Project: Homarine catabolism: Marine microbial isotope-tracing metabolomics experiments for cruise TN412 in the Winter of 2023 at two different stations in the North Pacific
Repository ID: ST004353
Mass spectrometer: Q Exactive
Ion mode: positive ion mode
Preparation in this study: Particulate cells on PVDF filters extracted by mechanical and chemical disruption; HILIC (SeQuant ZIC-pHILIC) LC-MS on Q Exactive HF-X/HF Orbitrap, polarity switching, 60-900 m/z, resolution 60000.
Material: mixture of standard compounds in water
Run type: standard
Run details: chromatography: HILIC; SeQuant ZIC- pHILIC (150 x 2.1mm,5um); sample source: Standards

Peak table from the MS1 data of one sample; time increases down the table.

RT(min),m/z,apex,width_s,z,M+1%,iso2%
4.39,114.067,1.2e5,4,-,-,-
4.39,188.093,1.2e5,4,-,-,-
4.39,102.067,1.1e5,5,-,-,-
4.39,89.072,1.0e5,11,-,-,-
4.39,123.056,1.0e5,5,-,-,-
4.39,153.077,1.0e5,6,-,-,-
4.39,100.051,9.3e4,5,-,-,-
4.39,135.067,8.7e4,7,-,-,-
4.39,195.123,8.5e4,4,-,-,-
4.39,111.067,8.4e4,5,-,-,-
4.39,233.114,8.2e4,5,-,-,-
4.39,115.087,7.7e4,5,-,-,-
4.39,139.087,6.6e4,5,-,-,-
4.39,236.113,6.6e4,10,-,-,-
4.39,87.092,6.4e4,49,-,-,-
4.39,204.087,6.2e4,32,-,-,-
4.39,100.040,5.5e4,11,-,-,-
4.39,195.088,5.2e4,21,-,-,-
4.39,230.140,4.4e4,28,-,-,-
4.39,150.078,4.4e4,9,-,-,-
4.39,228.123,4.2e4,36,-,-,-
4.39,157.097,4.2e4,8,-,-,-
4.39,222.098,3.7e4,10,-,-,-
4.39,102.034,3.5e4,11,-,-,-
4.39,164.136,3.3e4,24,-,-,-
4.39,191.111,3.2e4,8,-,-,-
4.41,343.296,4.5e4,32,-,-,-
4.41,223.097,3.5e4,13,-,-,-
4.41,365.207,2.8e4,8,-,-,-
4.41,144.928,2.7e4,14,-,-,-
4.44,161.096,6.6e4,87,-,-,-
4.44,99.092,3.5e4,14,-,-,-
4.44,226.937,2.7e4,4,-,-,-
4.45,156.991,3.4e4,26,-,-,-
4.47,296.918,6.0e4,77,-,-,-
4.47,152.047,3.5e4,6,-,-,-
4.47,186.953,3.5e4,19,-,-,-
4.48,117.103,4.2e4,26,-,-,-
4.48,214.984,3.8e4,49,-,-,-
4.48,226.180,3.4e4,31,-,-,-
4.48,215.164,3.4e4,20,-,-,-
4.48,212.936,3.3e4,30,-,-,-
4.48,76.040,3.0e4,7,-,-,-
4.48,127.112,2.7e4,10,-,-,-
4.50,208.935,5.3e4,26,-,-,-
4.50,219.047,3.5e4,22,-,-,-
4.51,292.014,1.1e5,73,-,-,-
4.51,119.082,8.7e4,11,-,-,-
4.51,112.421,4.8e4,8,-,-,-
4.51,260.165,3.3e4,9,-,-,-
4.51,282.030,2.7e4,15,-,-,-
4.51,420.146,2.7e4,10,-,-,-
4.53,335.978,4.8e4,46,-,-,-
4.53,112.025,3.6e4,62,-,-,-
4.53,239.149,3.4e4,15,-,-,-
4.53,209.013,3.3e4,8,-,-,-
4.53,115.076,2.9e4,13,-,-,-
4.54,362.093,4.3e4,49,-,-,-
4.54,315.301,3.7e4,61,-,-,-
4.54,366.373,3.1e4,15,-,-,-
4.56,120.972,3.5e4,20,-,-,-
4.56,72.045,3.2e4,26,-,-,-
4.57,336.326,8.2e4,7,-,-,-
4.57,82.066,4.6e4,58,-,-,-
4.57,256.166,4.5e4,42,-,-,-
4.57,159.031,3.3e4,16,-,-,-
4.57,402.882,2.9e4,18,-,-,-
4.59,112.175,5.8e4,9,-,-,-
4.59,112.421,4.4e4,6,-,-,-
4.59,153.139,3.3e4,32,-,-,-
4.60,112.051,7.4e4,6,-,-,-
4.60,107.071,5.1e4,124,-,-,-
4.60,228.232,4.1e4,47,-,-,-
4.60,215.088,2.9e4,6,-,-,-
4.60,354.099,2.7e4,9,-,-,-
4.62,139.098,3.3e4,16,-,-,-
4.62,109.102,2.9e4,23,-,-,-
4.63,178.123,6.9e4,38,-,-,-
4.63,313.144,4.4e4,75,-,-,-
4.63,474.201,4.1e4,8,-,-,-
4.63,231.239,2.9e4,6,-,-,-
4.65,362.023,2.9e4,10,-,-,-
4.65,102.055,2.7e4,7,-,-,-
4.66,251.991,1.8e5,178,-,-,-
4.66,112.062,4.1e4,20,-,-,-
4.66,216.095,4.1e4,54,-,-,-
4.66,123.067,4.1e4,5,-,-,-
4.66,126.066,4.0e4,10,-,-,-
4.66,98.985,3.8e4,45,-,-,-
4.66,154.098,3.5e4,9,-,-,-
4.68,313.997,6.3e4,88,-,-,-
4.68,114.128,2.7e4,25,-,-,-
4.69,223.977,1.8e5,252,-,-,-
4.69,365.207,3.6e4,27,-,-,-
4.69,424.263,3.0e4,20,-,-,-
4.72,138.043,4.7e4,13,-,-,-
4.72,256.059,4.6e4,20,-,-,-
4.72,112.051,4.4e4,6,-,-,-
4.72,158.081,2.7e4,6,-,-,-
4.74,164.136,3.4e4,10,-,-,-
